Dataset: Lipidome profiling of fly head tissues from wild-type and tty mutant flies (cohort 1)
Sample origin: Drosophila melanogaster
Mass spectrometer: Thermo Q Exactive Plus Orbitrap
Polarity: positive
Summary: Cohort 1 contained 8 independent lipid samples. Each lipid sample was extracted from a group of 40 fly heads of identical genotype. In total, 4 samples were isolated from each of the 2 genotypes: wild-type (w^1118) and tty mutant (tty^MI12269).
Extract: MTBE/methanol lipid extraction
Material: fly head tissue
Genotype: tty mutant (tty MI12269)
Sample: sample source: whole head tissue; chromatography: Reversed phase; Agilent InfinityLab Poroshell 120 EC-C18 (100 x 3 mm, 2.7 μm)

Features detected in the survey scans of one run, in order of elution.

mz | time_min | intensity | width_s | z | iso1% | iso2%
756.634 | 14.06 | 8.2e5 | 10 | - | - | -
624.236 | 14.06 | 6.7e5 | 12 | - | - | -
810.599 | 14.06 | 3.0e5 | 4 | 1 | 32 | -
339.362 | 14.06 | 1.9e5 | 8 | - | - | -
432.885 | 14.06 | 1.3e5 | 10 | - | - | -
554.551 | 14.06 | 9.7e4 | 6 | - | - | -
579.535 | 14.07 | 1.7e5 | 14 | - | - | -
689.494 | 14.07 | 1.0e5 | 5 | - | - | -
500.372 | 14.07 | 8.1e4 | 5 | - | - | -
587.526 | 14.08 | 3.4e5 | 5 | - | - | -
605.527 | 14.08 | 2.5e5 | 3 | 1 | 46 | -
598.531 | 14.08 | 1.9e5 | 13 | - | - | -
743.576 | 14.08 | 3.8e5 | 11 | - | - | -
587.514 | 14.08 | 2.1e5 | 9 | - | - | -
626.233 | 14.08 | 2.0e5 | 11 | - | - | -
625.237 | 14.09 | 2.9e5 | 10 | - | - | -
778.623 | 14.09 | 2.3e5 | 7 | - | - | -
654.659 | 14.09 | 2.1e5 | 9 | - | - | -
591.535 | 14.09 | 1.3e5 | 11 | - | - | -
589.542 | 14.10 | 3.3e5 | 6 | - | - | -
589.521 | 14.10 | 2.4e5 | 4 | - | - | -
708.511 | 14.10 | 1.6e5 | 13 | - | - | -
693.562 | 14.11 | 3.0e5 | 8 | - | - | -
590.544 | 14.11 | 2.3e5 | 5 | - | - | -
514.556 | 14.11 | 1.9e5 | 5 | - | - | -
805.643 | 14.11 | 1.6e5 | 2 | - | - | -
523.472 | 14.12 | 7.7e5 | 11 | 1 | 35 | -
667.671 | 14.12 | 5.0e5 | 12 | 1 | 51 | -
550.547 | 14.12 | 3.8e5 | 11 | - | - | -
1132.094 | 14.12 | 2.0e5 | 7 | - | - | -
710.593 | 14.12 | 1.6e5 | 10 | - | - | -
606.537 | 14.12 | 1.6e5 | 11 | - | - | -
579.520 | 14.12 | 1.1e5 | 8 | - | - | -
530.530 | 14.12 | 8.4e4 | 4 | - | - | -
605.550 | 14.13 | 4.9e5 | 13 | - | - | -
560.540 | 14.13 | 3.0e5 | 10 | - | - | -
610.504 | 14.13 | 2.5e5 | 3 | - | - | -
622.504 | 14.13 | 2.0e5 | 12 | - | - | -
603.508 | 14.13 | 1.4e5 | 5 | - | - | -
731.197 | 14.13 | 1.3e5 | 14 | - | - | -
704.524 | 14.14 | 3.3e5 | 23 | - | - | -
307.248 | 14.14 | 9.0e4 | 4 | - | - | -
832.698 | 14.15 | 8.2e5 | 12 | - | - | -
692.559 | 14.15 | 4.9e5 | 11 | - | - | -
569.560 | 14.15 | 1.9e5 | 11 | - | - | -
819.685 | 14.15 | 1.5e5 | 13 | - | - | -
318.191 | 14.15 | 1.2e5 | 5 | - | - | -
576.556 | 14.15 | 8.9e4 | 5 | - | - | -
612.557 | 14.15 | 3.6e5 | 7 | - | - | -
541.483 | 14.15 | 2.4e5 | 11 | - | - | -
754.561 | 14.15 | 2.0e5 | 10 | - | - | -
605.538 | 14.15 | 1.8e5 | 6 | - | - | -
605.524 | 14.15 | 1.7e5 | 4 | - | - | -
668.618 | 14.15 | 1.7e5 | 16 | - | - | -
578.500 | 14.15 | 8.5e4 | 5 | - | - | -
590.547 | 14.17 | 2.5e5 | 6 | - | - | -
590.533 | 14.17 | 2.4e5 | 6 | - | - | -
833.673 | 14.17 | 2.3e5 | 12 | - | - | -
593.570 | 14.17 | 2.0e5 | 11 | - | - | -
588.533 | 14.17 | 1.9e5 | 8 | - | - | -
617.514 | 14.17 | 1.9e5 | 7 | - | - | -
691.563 | 14.17 | 1.8e5 | 7 | - | - | -
648.519 | 14.17 | 1.3e5 | 11 | - | - | -
468.442 | 14.17 | 8.2e4 | 5 | - | - | -
539.467 | 14.17 | 7.3e4 | 5 | - | - | -
636.547 | 14.18 | 4.4e5 | 11 | - | - | -
729.946 | 14.18 | 1.9e5 | 13 | 1 | 52 | -
770.607 | 14.18 | 1.7e5 | 5 | - | - | -
533.884 | 14.18 | 1.6e5 | 4 | - | - | -
561.544 | 14.18 | 1.2e5 | 10 | - | - | -
539.523 | 14.18 | 7.3e4 | 6 | - | - | -
653.655 | 14.19 | 4.4e5 | 10 | - | - | -
606.554 | 14.19 | 2.9e5 | 12 | - | - | -
536.165 | 14.19 | 1.5e5 | 9 | - | - | -
735.589 | 14.19 | 1.1e5 | 7 | - | - | -
597.528 | 14.20 | 7.9e5 | 17 | - | - | -
590.559 | 14.20 | 6.0e5 | 14 | 1 | 37 | -
551.494 | 14.20 | 2.8e5 | 11 | - | - | -
798.638 | 14.20 | 1.2e5 | 9 | - | - | -
510.525 | 14.20 | 8.8e4 | 3 | - | - | -
802.632 | 14.21 | 7.4e5 | 11 | 1 | 52 | -
768.552 | 14.21 | 5.7e5 | 17 | - | - | -
592.566 | 14.21 | 5.1e5 | 12 | - | - | -
816.638 | 14.21 | 4.4e5 | 9 | 1 | 47 | -
847.690 | 14.21 | 4.3e5 | 11 | 1 | 50 | -
721.613 | 14.21 | 4.0e5 | 13 | - | - | -
763.216 | 14.21 | 2.1e5 | 6 | - | - | -
743.606 | 14.21 | 1.8e5 | 19 | - | - | -
696.519 | 14.21 | 1.6e5 | 9 | - | - | -
579.498 | 14.21 | 1.6e5 | 12 | - | - | -
696.578 | 14.21 | 1.2e5 | 6 | - | - | -
768.533 | 14.21 | 1.0e5 | 5 | - | - | -
363.228 | 14.21 | 9.1e4 | 3 | - | - | -
547.336 | 14.21 | 3.2e5 | 10 | 1 | 49 | -
902.720 | 14.21 | 1.6e5 | 10 | - | - | -
753.612 | 14.21 | 1.2e5 | 13 | - | - | -
790.559 | 14.21 | 1.2e5 | 5 | - | - | -
799.605 | 14.21 | 9.9e4 | 4 | - | - | -
574.532 | 14.21 | 9.3e4 | 2 | - | - | -
327.253 | 14.21 | 8.1e4 | 5 | - | - | -
